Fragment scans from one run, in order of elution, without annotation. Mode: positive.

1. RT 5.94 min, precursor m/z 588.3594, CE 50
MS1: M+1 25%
<peaks>
70.0650 : 543
74.1571 : 114
86.0962 : 181
166.6637 : 104
228.4172 : 999
476.5424 : 97
</peaks>

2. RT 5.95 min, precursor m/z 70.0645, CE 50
<peaks>
41.0385 : 7
43.0542 : 10
68.0495 : 10
70.0650 : 999
</peaks>

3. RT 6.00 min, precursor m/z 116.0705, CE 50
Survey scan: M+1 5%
<peaks>
70.0651 : 999
116.0706 : 197
</peaks>

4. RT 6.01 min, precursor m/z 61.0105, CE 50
<peaks>
45.9871 : 100
49.8686 : 13
61.0106 : 999
</peaks>

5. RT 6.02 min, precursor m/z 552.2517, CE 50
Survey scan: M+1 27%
<peaks>
70.0651 : 999
72.9716 : 124
96.5762 : 130
138.1814 : 135
149.7206 : 126
228.4266 : 916
297.4628 : 133
</peaks>

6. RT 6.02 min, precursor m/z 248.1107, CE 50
<peaks>
70.0650 : 999
71.0683 : 519
</peaks>

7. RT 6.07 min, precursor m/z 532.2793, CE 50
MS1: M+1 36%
<peaks>
65.7647 : 113
67.9319 : 110
70.0654 : 164
70.6945 : 143
74.6529 : 137
117.1701 : 124
120.0811 : 115
129.5076 : 135
157.2247 : 135
228.3970 : 418
228.4291 : 999
</peaks>

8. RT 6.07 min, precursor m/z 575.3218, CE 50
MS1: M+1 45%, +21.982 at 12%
<peaks>
70.0650 : 508
125.0708 : 364
143.9397 : 358
209.1291 : 443
226.1548 : 999
249.0218 : 389
472.3979 : 336
</peaks>

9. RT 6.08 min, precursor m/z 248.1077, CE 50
<peaks>
70.0650 : 999
71.0683 : 532
</peaks>

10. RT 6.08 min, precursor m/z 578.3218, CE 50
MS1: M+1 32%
<peaks>
65.9795 : 359
70.0650 : 999
86.0967 : 424
91.0742 : 318
162.9610 : 358
451.4006 : 313
</peaks>

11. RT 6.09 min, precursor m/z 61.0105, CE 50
<peaks>
42.0337 : 16
45.9871 : 86
61.0106 : 999
</peaks>

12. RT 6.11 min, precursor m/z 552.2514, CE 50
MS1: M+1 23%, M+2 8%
<peaks>
70.0650 : 999
166.0879 : 200
213.8682 : 186
362.2865 : 218
</peaks>

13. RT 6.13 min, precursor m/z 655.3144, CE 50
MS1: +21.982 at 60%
<peaks>
70.0650 : 999
101.9086 : 550
274.9794 : 540
404.4263 : 532
</peaks>

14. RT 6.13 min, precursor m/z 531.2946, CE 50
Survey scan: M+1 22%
<peaks>
59.5363 : 131
132.4177 : 130
148.2350 : 131
228.3651 : 175
228.4137 : 999
228.4618 : 207
350.0583 : 133
</peaks>

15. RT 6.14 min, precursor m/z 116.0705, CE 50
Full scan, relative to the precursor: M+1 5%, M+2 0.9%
<peaks>
70.0651 : 999
116.0706 : 202
</peaks>

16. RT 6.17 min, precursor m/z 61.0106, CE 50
<peaks>
42.0338 : 19
45.9871 : 88
61.0106 : 999
</peaks>

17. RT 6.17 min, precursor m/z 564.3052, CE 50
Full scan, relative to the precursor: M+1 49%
<peaks>
61.8899 : 383
65.0054 : 455
69.9882 : 397
70.0652 : 999
72.0808 : 887
74.9775 : 408
116.0710 : 735
173.1276 : 502
351.7296 : 430
364.7440 : 549
460.3094 : 418
</peaks>

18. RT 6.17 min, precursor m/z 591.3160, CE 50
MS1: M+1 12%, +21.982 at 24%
<peaks>
70.0650 : 448
74.9498 : 211
94.6590 : 186
228.4166 : 999
426.6372 : 214
</peaks>

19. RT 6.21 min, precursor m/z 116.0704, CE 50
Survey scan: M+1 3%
<peaks>
70.0650 : 999
116.0705 : 195
</peaks>

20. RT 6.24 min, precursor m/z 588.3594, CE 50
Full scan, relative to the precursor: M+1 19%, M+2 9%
<peaks>
62.9717 : 517
69.9074 : 431
70.0650 : 734
86.0966 : 999
93.0141 : 464
96.0948 : 425
116.0708 : 830
461.9154 : 485
</peaks>

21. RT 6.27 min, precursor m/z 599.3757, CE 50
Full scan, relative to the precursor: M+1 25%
<peaks>
70.0651 : 999
86.0964 : 652
113.8755 : 406
125.0706 : 610
209.1277 : 834
226.1547 : 715
260.8720 : 586
</peaks>

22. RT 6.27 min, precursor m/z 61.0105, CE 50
<peaks>
44.0260 : 50
44.0324 : 92
44.8081 : 46
45.9871 : 104
61.0106 : 999
</peaks>

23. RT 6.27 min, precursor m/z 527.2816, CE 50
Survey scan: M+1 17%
<peaks>
70.0649 : 999
84.0809 : 164
86.0963 : 292
177.2032 : 124
</peaks>

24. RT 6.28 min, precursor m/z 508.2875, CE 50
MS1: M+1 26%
<peaks>
60.0555 : 999
70.0650 : 266
72.0805 : 54
279.1346 : 66
</peaks>

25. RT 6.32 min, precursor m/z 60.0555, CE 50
<peaks>
43.0290 : 239
60.0555 : 999
</peaks>

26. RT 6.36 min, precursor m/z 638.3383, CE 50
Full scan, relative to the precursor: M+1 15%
<peaks>
70.0652 : 962
73.0248 : 254
86.0962 : 298
116.0708 : 621
136.0755 : 999
461.6544 : 269
</peaks>

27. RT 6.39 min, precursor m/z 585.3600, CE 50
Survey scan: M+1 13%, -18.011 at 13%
<peaks>
70.0652 : 999
209.1273 : 570
486.6677 : 470
535.1801 : 482
</peaks>

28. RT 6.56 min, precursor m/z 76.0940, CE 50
<peaks>
59.0675 : 999
60.0673 : 121
76.0941 : 802
</peaks>

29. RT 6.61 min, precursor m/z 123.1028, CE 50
<peaks>
59.0677 : 159
76.0941 : 999
</peaks>

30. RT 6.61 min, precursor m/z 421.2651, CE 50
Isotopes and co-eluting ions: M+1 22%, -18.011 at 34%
<peaks>
55.1524 : 186
55.8218 : 197
70.0654 : 251
70.1438 : 169
71.0913 : 181
71.6185 : 167
78.2096 : 186
228.4000 : 741
228.4324 : 999
</peaks>

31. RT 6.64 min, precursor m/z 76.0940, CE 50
<peaks>
59.0676 : 999
60.0672 : 145
76.0941 : 823
</peaks>

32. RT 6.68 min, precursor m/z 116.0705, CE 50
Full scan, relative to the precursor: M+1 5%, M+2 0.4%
<peaks>
70.0650 : 999
116.0704 : 234
</peaks>

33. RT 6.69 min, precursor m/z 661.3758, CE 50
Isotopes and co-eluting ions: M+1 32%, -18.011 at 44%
<peaks>
70.0647 : 265
108.6758 : 281
117.4237 : 172
217.3440 : 198
228.4182 : 999
239.4809 : 221
278.4084 : 209
</peaks>

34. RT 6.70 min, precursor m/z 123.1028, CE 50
<peaks>
59.0676 : 185
76.0941 : 999
</peaks>

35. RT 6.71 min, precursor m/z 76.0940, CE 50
<peaks>
59.0676 : 999
60.0673 : 131
76.0941 : 855
</peaks>

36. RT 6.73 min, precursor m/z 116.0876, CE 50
<peaks>
70.0650 : 999
</peaks>

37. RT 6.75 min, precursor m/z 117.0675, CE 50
<peaks>
70.0650 : 282
71.0683 : 999
</peaks>

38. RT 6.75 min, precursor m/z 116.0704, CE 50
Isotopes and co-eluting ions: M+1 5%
<peaks>
70.0650 : 999
116.0705 : 217
</peaks>

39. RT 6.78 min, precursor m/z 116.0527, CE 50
<peaks>
70.0650 : 999
</peaks>

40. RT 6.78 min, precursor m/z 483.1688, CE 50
<peaks>
86.0962 : 391
110.0714 : 999
118.3952 : 241
121.5440 : 252
193.4491 : 232
228.3398 : 230
228.3874 : 519
228.3938 : 528
228.4343 : 769
228.4910 : 230
253.0814 : 306
</peaks>

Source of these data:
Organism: Escherichia coli
Acquired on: Thermo Orbitrap Exploris 240
Material: culture supernatant
Time: 2 h
Dose: 4x MIC
Strain: clinical isolate
Dataset: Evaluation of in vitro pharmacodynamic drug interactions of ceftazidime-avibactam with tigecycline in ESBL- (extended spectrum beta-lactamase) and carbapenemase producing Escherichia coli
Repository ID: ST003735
